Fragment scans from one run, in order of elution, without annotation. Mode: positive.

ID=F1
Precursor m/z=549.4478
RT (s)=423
m/z I
549.4452 999
547.3630 325
546.3606 301
507.3427 194
251.1651 188
276.2528 179
546.4503 173
161.1103 154
118.0614 151
547.4663 149
375.2946 148
547.2770 141
282.2657 140
111.0530 127
290.2029 124
479.3452 121
93.0404 114
105.0443 114

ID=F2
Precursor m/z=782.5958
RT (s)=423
m/z I
695.5249 999
782.5939 664
696.5282 526
708.5545 158
697.5319 120
732.5809 78
415.2748 76
709.5618 58
599.5029 49

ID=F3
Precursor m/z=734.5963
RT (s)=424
m/z I
734.5959 999
472.3595 388
498.3762 152
236.1340 144
473.3629 113
454.3489 64
480.3648 50
499.3801 46
474.3696 26
732.5791 25
470.3445 24
144.0786 23
237.1367 16

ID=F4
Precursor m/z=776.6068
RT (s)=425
m/z I
758.5963 999
759.5989 510
496.3618 187
498.3759 169
760.6038 116
695.5206 76
236.1332 70
497.3636 61
774.5576 59
499.3782 57
776.6071 50

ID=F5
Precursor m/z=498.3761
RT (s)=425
m/z I
236.1337 999
498.3752 557
495.4366 140
480.3642 124
237.1367 104
496.4370 82
496.3631 66
144.0791 44

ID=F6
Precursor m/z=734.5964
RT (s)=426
m/z I
734.5963 999
472.3597 328
498.3766 138
236.1338 106
473.3632 101
454.3492 53
480.3650 41
499.3802 40
474.3683 20
732.5797 20
144.0788 16
595.4712 14
470.3453 13

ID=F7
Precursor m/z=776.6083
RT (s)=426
m/z I
758.5961 999
759.6003 518
496.3604 174
498.3751 169
760.6043 141
236.1337 59
499.3810 58
497.3637 48

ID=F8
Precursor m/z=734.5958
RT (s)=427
m/z I
734.5956 999
472.3597 380
498.3765 156
236.1341 127
473.3631 110
454.3488 57
499.3793 51
480.3647 45
474.3676 24
144.0789 21
455.3515 18
732.5795 17
470.3446 16

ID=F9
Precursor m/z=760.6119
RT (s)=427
m/z I
760.6119 999
498.3758 438
499.3796 137
236.1340 99
480.3649 79
500.3813 27
481.3681 27

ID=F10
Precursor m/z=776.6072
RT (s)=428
m/z I
758.5961 999
759.5985 521
496.3603 194
498.3760 183
760.6021 125
276.2552 77
695.5245 76
499.3781 68
497.3638 62
236.1349 60
776.6022 45

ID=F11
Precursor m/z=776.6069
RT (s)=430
m/z I
758.5959 999
759.6000 470
498.3784 202
760.6019 147
695.5272 143
496.3621 137
236.1330 77
776.6019 70
774.5839 57
497.3635 55
184.0548 48

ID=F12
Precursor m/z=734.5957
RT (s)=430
m/z I
734.5953 999
472.3594 397
498.3761 158
236.1336 146
473.3625 116
454.3485 60
499.3797 54
480.3642 44
470.3432 27
144.0792 26
474.3683 26
732.5793 25
455.3521 18

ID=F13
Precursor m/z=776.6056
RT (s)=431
m/z I
758.5950 999
759.6009 523
498.3741 189
695.5239 162
496.3597 151
760.5984 137
774.5934 105
776.6002 77
499.3775 73
236.1330 69
497.3593 67
184.0536 50
773.5715 43
708.5551 42

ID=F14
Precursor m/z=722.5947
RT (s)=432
m/z I
722.5941 999
460.3587 326
720.5777 161
498.3770 138
236.1336 118
461.3611 103
719.5702 88
364.2773 83
458.3391 73
457.3300 69
365.2797 58
456.3274 53
194.0836 51
442.3494 50
621.4879 47
499.3773 43
130.0612 43
719.4688 39

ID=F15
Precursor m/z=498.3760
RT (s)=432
m/z I
236.1343 999
498.3742 592
480.3668 132
237.1385 111
496.3625 83
144.0793 53
337.2659 48

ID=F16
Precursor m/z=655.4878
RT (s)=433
m/z I
655.4920 999
261.1320 258
269.2124 234
282.2669 133
638.6046 89
653.4749 74
571.3984 62
185.1134 56
639.6104 50
262.1371 49
300.2795 49
319.2121 46
652.4724 40
264.2555 37
270.2186 34
173.1121 34
333.2330 33
199.1297 32

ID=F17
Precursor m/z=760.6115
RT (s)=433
m/z I
760.6113 999
498.3757 496
499.3792 163
236.1340 125
480.3652 96
500.3820 29
481.3683 27
670.5094 26

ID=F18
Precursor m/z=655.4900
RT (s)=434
m/z I
655.4908 999
261.1324 175
319.2147 62
282.2670 59
638.6088 41
269.2126 37
571.3939 34
653.4771 32
337.2613 31
375.2406 30
300.2755 24
264.2521 23
262.1373 22
320.2187 20
639.6072 19
173.1115 17
301.2019 16
338.2678 15

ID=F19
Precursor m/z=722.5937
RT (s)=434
m/z I
722.5950 999
460.3590 365
720.5759 147
498.3770 125
236.1341 118
461.3624 99
655.4923 70
457.3322 69
458.3427 67
442.3479 64
719.5546 63
365.2796 62
130.0614 58
456.3283 49
222.1176 46
194.0828 45
499.3773 44
621.4835 42

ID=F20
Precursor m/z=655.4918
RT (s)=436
m/z I
655.4917 999
653.4760 158
282.2665 145
638.6086 98
319.2143 95
264.2545 71
375.2450 55
300.2789 48
337.2608 41
269.2150 40
639.6137 38
620.5979 33
265.2425 33
283.2747 24
173.1119 23
261.1311 22
652.4681 22
109.0765 22

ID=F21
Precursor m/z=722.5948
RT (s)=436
m/z I
722.5943 999
460.3587 415
720.5774 155
236.1341 144
498.3784 142
461.3627 127
719.5677 84
458.3434 76
331.1779 64
442.3457 61
194.0830 51
457.3294 45
621.4886 44
130.0609 44
365.2800 43
499.3735 42
599.5024 39
480.3632 37

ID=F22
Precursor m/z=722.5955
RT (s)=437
m/z I
722.5947 999
460.3582 382
236.1344 137
719.5490 124
720.5749 122
498.3761 116
461.3620 115
458.3412 71
365.2775 61
442.3494 58
480.3621 56
364.2772 42
499.3784 40
457.3280 36
621.4867 35
130.0604 34
194.0839 33
599.5002 33

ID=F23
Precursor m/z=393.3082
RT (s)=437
m/z I
268.1685 999
393.3081 589
269.1734 254
253.1440 124
197.1117 78
391.2386 69
199.0931 55
267.1626 54
270.1748 51
224.1396 51
254.1504 51
211.1283 47
173.0750 45
241.1417 43
157.0811 41
183.0965 41

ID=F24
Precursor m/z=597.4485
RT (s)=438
m/z I
597.4483 999
317.1993 75
318.2002 16
319.2158 16
497.2703 9
595.4534 8
365.0978 8
277.2028 7
594.4508 7
320.2137 7
595.3992 6
299.1815 6
132.0766 6
163.1272 6
181.0659 5
595.2773 5

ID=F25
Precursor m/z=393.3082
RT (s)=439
m/z I
268.1682 999
393.3078 516
269.1734 242
253.1441 167
267.1611 66
241.1433 58
183.0980 44
224.1386 42

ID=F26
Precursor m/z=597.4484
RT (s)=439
m/z I
597.4481 999
317.1993 99
318.2011 24
365.0958 10
105.0412 9
319.2159 9
595.2778 9
594.4571 8
595.4290 7
411.3627 7
282.2752 7
345.1906 6
595.3394 6
595.4706 6
237.0946 6
123.0156 6
191.1618 6
277.1293 5

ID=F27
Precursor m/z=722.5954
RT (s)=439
m/z I
722.5954 999
460.3599 400
720.5766 147
498.3757 138
236.1341 127
461.3609 105
719.5507 70
458.3423 58
480.3647 56
442.3467 55
457.3301 54
499.3777 50
365.2818 50
130.0624 42
621.4829 39
364.2783 36
599.5021 33
600.5088 27

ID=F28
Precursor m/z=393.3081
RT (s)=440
m/z I
268.1689 999
393.3085 404
269.1730 270
253.1448 234
267.1608 101
197.1134 73
241.1437 63
183.0965 61
391.2366 59
209.1158 54
173.0750 52
109.0736 52
215.1250 47
225.1468 46
223.1313 46
199.0914 46
214.1170 45

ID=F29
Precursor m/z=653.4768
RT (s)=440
m/z I
653.4753 999
317.1978 270
282.2664 202
638.6091 147
373.2250 85
300.2780 79
264.2549 77
318.2029 55
639.6138 53
620.6003 41
651.4946 29
283.2705 29
651.4603 24
265.2390 22
252.2552 21
650.4982 20
356.3442 17
261.1330 16

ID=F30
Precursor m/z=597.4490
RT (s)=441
m/z I
597.4478 999
317.1986 246
411.3557 59
318.2067 50
365.0955 48
595.4296 47
105.0415 40
319.2125 34
311.3057 33
277.2018 33
595.3045 31
282.2698 23
191.1606 21
207.0831 21
594.4930 20
122.0712 19
194.1003 19
405.1579 19

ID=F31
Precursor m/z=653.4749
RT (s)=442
m/z I
653.4759 999
282.2666 217
317.1976 170
638.6082 122
264.2563 76
300.2786 65
639.6176 53
620.6008 45
373.2305 39
318.2021 38
283.2712 33
265.2387 25
337.2610 23
356.3396 22
650.5092 21
621.5969 16
310.3015 15
252.2548 15

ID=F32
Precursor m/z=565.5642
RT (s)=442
m/z I
282.2662 999
310.2989 976
299.2936 255
311.3008 249
327.3267 240
283.2715 193
309.3154 192
281.2826 173
565.5637 107
300.2982 61
284.2762 42

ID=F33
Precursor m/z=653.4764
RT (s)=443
m/z I
653.4732 999
282.2661 368
638.6085 247
317.1966 233
264.2556 143
650.5416 130
300.2772 124
373.2257 111
265.2409 88
318.2000 84
639.6111 79
620.5969 72
651.4858 69
337.2634 57
252.2533 56
375.2459 46
299.2952 41
651.5459 38

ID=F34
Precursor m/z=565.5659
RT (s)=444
m/z I
310.2983 999
282.2661 984
311.3020 221
309.3147 213
281.2822 203
299.2918 200
327.3260 196
283.2675 180
565.5612 68
300.2962 67

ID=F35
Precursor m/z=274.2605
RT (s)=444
m/z I
274.2608 999
256.2473 146
106.0585 67
105.0421 64
254.2386 62
88.0463 50
231.1275 42
160.0690 39
257.2592 29
138.0338 29
205.0823 29

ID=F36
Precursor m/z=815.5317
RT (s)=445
m/z I
815.5317 999
535.2858 182
536.2907 53
760.6136 45
639.4962 37
337.2646 30
338.2690 27
507.2904 22
640.5034 21
761.6185 18
537.2932 12
491.2978 12
498.3735 10
813.5597 9
339.2707 9

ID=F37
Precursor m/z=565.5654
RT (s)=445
m/z I
282.2666 999
310.3002 875
311.3019 256
327.3259 230
281.2828 218
299.2938 194
283.2695 171
309.3173 166
565.5690 78
300.2958 73
328.3309 52
132.0771 45

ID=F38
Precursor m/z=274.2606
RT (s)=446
m/z I
274.2607 999
256.2490 217
88.0471 142
106.0591 119
254.2318 92
91.0257 75
230.2367 48
103.0246 47
212.2230 36
272.1312 36
203.0709 35

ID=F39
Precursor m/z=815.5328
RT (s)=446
m/z I
815.5322 999
535.2876 215
760.6124 115
536.2836 65
639.4958 61
337.2678 40
761.6201 32
498.3792 29
507.2932 25
813.5241 24
338.2643 23
491.2952 22
813.5822 21
640.5008 19
641.4949 17
599.5009 17
756.5889 15
339.2731 14

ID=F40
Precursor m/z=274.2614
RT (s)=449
m/z I
274.2611 999
256.2504 255
88.0454 124
91.0244 87
230.1221 71
191.0670 66
272.1870 60
105.0436 57
254.2350 55
218.0911 46
117.0460 45
230.2267 40
106.0622 38
102.0674 38
82.0342 37
132.0578 33

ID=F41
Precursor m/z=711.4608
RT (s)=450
m/z I
708.5771 999
709.5837 642
711.4605 629
446.3412 391
409.2302 388
443.2352 356
140.9918 242
551.3307 197
495.2612 195
663.4518 186
607.3906 185
325.2025 180
121.0765 153
447.3477 152
236.1316 148
595.4625 131
684.4384 124
205.1759 115

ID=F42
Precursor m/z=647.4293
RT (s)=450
m/z I
443.2338 999
325.2047 610
140.9918 461
415.2022 346
461.2456 272
645.4702 247
647.4370 186
444.2412 154
416.2047 149
337.2646 118
326.2066 112
462.2531 94
645.5571 78
365.0996 67
189.1060 66
297.1678 65
121.0779 59
197.0590 59

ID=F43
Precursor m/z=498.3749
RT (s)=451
m/z I
236.1339 999
498.3748 544
237.1380 140
480.3598 138
496.3593 84
144.0787 57
481.3657 51

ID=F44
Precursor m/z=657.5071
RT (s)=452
m/z I
657.5073 999
655.4913 451
319.2140 127
375.2459 80
654.4777 40
320.2184 38
337.2624 27
655.3907 21
339.2795 20
301.2037 20
655.5638 18

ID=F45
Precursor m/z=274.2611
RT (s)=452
m/z I
274.2595 999
256.2511 255
88.0475 184
230.2331 92
106.0608 79
70.0322 59
254.2314 57
212.2245 47
257.2537 45
230.1238 44
179.0652 42
272.3104 38
218.0954 37
272.2424 37

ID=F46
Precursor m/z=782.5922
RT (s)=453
m/z I
695.5240 999
782.5931 690
696.5283 493
184.0536 432
779.5856 163
708.5558 144
697.5310 114
709.5613 76
415.2759 65
780.5864 57

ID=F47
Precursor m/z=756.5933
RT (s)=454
m/z I
498.3759 999
236.1338 230
499.3791 217
480.3637 195
276.2561 71

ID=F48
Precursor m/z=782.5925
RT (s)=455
m/z I
695.5236 999
782.5933 636
696.5273 488
184.0535 409
708.5569 178
697.5296 110
709.5613 70
415.2741 68
779.5866 67

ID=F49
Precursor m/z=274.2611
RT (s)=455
m/z I
274.2608 999
256.2480 262
106.0588 144
191.0666 88
117.0451 72
254.2341 71
218.0989 70
88.0461 66
70.0345 52
205.0820 51
105.0462 46
257.2573 41
230.1209 37

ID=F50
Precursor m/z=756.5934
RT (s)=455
m/z I
498.3762 999
236.1334 230
499.3783 212
480.3641 178
481.3684 42

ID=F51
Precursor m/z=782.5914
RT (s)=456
m/z I
695.5233 999
782.5928 662
696.5276 495
184.0538 382
708.5543 130
697.5305 112
709.5612 65
415.2758 65

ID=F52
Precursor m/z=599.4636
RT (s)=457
m/z I
599.4625 999
317.1984 93
365.0952 45
597.4377 38
597.2772 24
597.5967 23
596.5908 21
311.2844 20
181.0612 19
191.0076 19
282.2682 18
597.3257 18
597.5030 16
295.0987 15
81.0403 14
163.1248 14
309.1131 13
261.1665 12

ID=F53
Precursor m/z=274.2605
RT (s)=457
m/z I
274.2601 999
256.2504 190
88.0462 122
230.1212 110
257.2520 56
218.0918 50
106.0581 48
205.0830 43
70.0340 42

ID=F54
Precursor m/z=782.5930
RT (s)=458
m/z I
695.5235 999
782.5929 618
696.5268 450
184.0538 341
708.5557 164
697.5302 132
709.5571 76
415.2748 62

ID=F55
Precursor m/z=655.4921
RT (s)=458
m/z I
655.4920 999
317.1973 174
373.2261 75
375.2417 65
653.4968 49
318.2007 42
621.4409 37
652.5035 28
339.1745 27
374.2310 27
372.2098 27
588.5004 26
622.4463 24
653.3405 23
365.0898 19
337.2642 19
339.2838 19
327.3220 17

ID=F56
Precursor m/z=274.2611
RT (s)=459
m/z I
274.2608 999
256.2481 130
88.0460 95
106.0594 95
230.1214 61
254.2340 61
230.2304 55
257.2489 51
70.0355 50
212.2225 36
217.0834 33
191.0705 32
157.0697 28

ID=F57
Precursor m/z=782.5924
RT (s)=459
m/z I
695.5247 999
782.5935 626
696.5280 463
184.0541 291
708.5547 151
697.5312 102
415.2750 70
709.5574 67
313.2626 50
337.2640 46

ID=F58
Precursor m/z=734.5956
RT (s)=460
m/z I
734.5959 999
472.3588 269
236.1337 154
498.3755 146
732.5799 127
597.4891 112
473.3639 91
470.3408 85
474.3727 82
480.3681 47
208.1011 46
454.3477 44
499.3796 43
172.0758 43
731.5522 37
598.4843 35
637.4750 32
471.3493 32

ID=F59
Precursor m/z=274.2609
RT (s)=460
m/z I
274.2603 999
256.2476 162
88.0459 112
106.0585 54
254.2395 50
70.0328 42
230.1228 42
230.2302 39
189.0789 37
257.2514 36
102.0642 35
238.2427 32
191.0633 29
162.0677 27
218.0949 25
204.0782 25

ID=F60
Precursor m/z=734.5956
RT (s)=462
m/z I
734.5945 999
472.3589 314
498.3766 157
732.5785 121
236.1333 119
474.3738 108
473.3611 86
470.3419 84
597.4890 78
499.3805 38
208.1007 37
454.3500 36
480.3645 36
172.0782 32
378.2971 31
475.3747 30
471.3490 28
463.2805 28

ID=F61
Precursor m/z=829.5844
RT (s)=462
m/z I
313.2624 999
337.2643 808
575.5026 541
576.5059 226
338.2672 226
314.2660 220
263.2223 111
245.2123 67
239.2245 61
577.5083 41

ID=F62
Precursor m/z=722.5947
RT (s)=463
m/z I
722.5960 999
460.3585 395
236.1335 137
498.3757 136
461.3637 104
442.3485 64
499.3783 54
480.3642 46
462.3656 22
720.5720 20
144.0789 18
443.3546 18
237.1374 16

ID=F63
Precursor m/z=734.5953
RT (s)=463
m/z I
734.5961 999
472.3593 367
498.3747 190
236.1344 134
474.3746 117
473.3636 105
732.5770 95
470.3401 86
454.3464 75
499.3787 63
480.3652 53
597.4893 51
463.2771 45
475.3739 43
378.2909 38
208.1003 34
471.3450 31
456.3582 30

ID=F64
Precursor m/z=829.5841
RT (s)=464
m/z I
313.2627 999
337.2640 801
575.5023 461
314.2662 219
576.5070 205
338.2671 178
263.2238 129
245.2106 60
239.2208 51
109.0749 41

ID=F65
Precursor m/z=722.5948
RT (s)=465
m/z I
722.5955 999
460.3591 354
498.3762 135
461.3627 118
236.1330 100
499.3819 51
442.3495 50
719.5735 45
480.3670 40
621.4839 28
720.5704 27
685.4380 26
462.3669 21
144.0809 18
237.1356 17

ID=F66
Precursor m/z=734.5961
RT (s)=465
m/z I
734.5970 999
472.3591 339
597.4872 162
474.3737 145
498.3759 141
470.3435 130
732.5809 115
236.1346 113
473.3618 81
499.3829 69
208.1007 59
598.4951 55
378.2927 53
463.2737 45
731.5621 45
237.1348 40
454.3475 39
187.0166 36

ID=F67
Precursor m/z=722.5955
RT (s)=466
m/z I
722.5959 999
460.3594 408
236.1339 161
498.3768 148
719.5782 96
461.3638 92
720.5844 62
442.3492 58
499.3811 51
480.3631 42
144.0799 26
685.4446 25
621.4866 19
443.3474 17
719.4892 16

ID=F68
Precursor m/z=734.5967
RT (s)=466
m/z I
734.5928 999
472.3596 312
498.3749 160
597.4870 158
732.5776 154
474.3751 138
470.3412 119
473.3614 113
236.1349 109
731.5633 70
499.3831 67
480.3693 62
378.2959 56
598.4905 55
208.1019 48
263.2238 34
471.3456 32
454.3416 29

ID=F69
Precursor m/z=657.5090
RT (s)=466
m/z I
657.5075 999
319.2150 215
655.4904 126
365.0939 73
460.2899 54
320.2176 49
321.2256 41
282.2662 41
191.1600 39
377.2547 37
655.5587 34
375.2404 34
655.3090 33
322.2243 31
339.2822 30
340.2819 29
373.2205 27
599.5455 27

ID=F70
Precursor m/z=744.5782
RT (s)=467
m/z I
657.5095 999
744.5782 613
658.5142 375
484.3613 222
670.5324 175
741.4494 175
659.5073 125
741.5565 112
671.5423 107
742.4434 86
485.3652 86
742.5593 81
222.1211 73
130.0608 63
339.2796 63
576.4947 60
486.3711 60
601.5107 58

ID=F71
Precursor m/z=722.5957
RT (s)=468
m/z I
722.5952 999
460.3577 411
719.5807 315
236.1345 196
720.5871 172
498.3762 130
461.3637 122
499.3789 61
442.3469 56
480.3635 42
144.0774 33
685.4380 33
621.4835 29
462.3609 28
443.3511 24
237.1345 19

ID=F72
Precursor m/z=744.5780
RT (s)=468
m/z I
657.5061 999
744.5785 626
658.5089 436
484.3588 327
130.0611 122
670.5417 119
742.5651 117
485.3591 113
534.4826 113
659.5134 107
741.4517 104
741.5772 88
222.1155 81
742.4506 76
700.5905 73
84.0512 66
741.5308 66
461.1989 62

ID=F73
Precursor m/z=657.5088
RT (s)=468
m/z I
657.5070 999
655.4369 183
319.2132 147
655.4886 119
191.1601 117
375.2441 96
460.2907 73
655.5642 66
209.1725 60
227.1818 52
269.2124 47
365.0929 46
461.2913 45
135.0944 39
479.2138 35
417.3609 33
253.0910 32
654.3900 31

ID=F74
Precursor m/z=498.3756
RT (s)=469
m/z I
236.1333 999
498.3736 536
480.3634 140
237.1361 130
496.3563 107
365.0950 74
237.0950 54
176.0434 41

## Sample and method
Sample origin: Cortinarius bolderensis
Mass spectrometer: impact HD
Material: mushroom fruiting body tissue
Setting: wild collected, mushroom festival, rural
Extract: methanol
Dataset: Mount Pisgah Mushrooms 2019 Samples
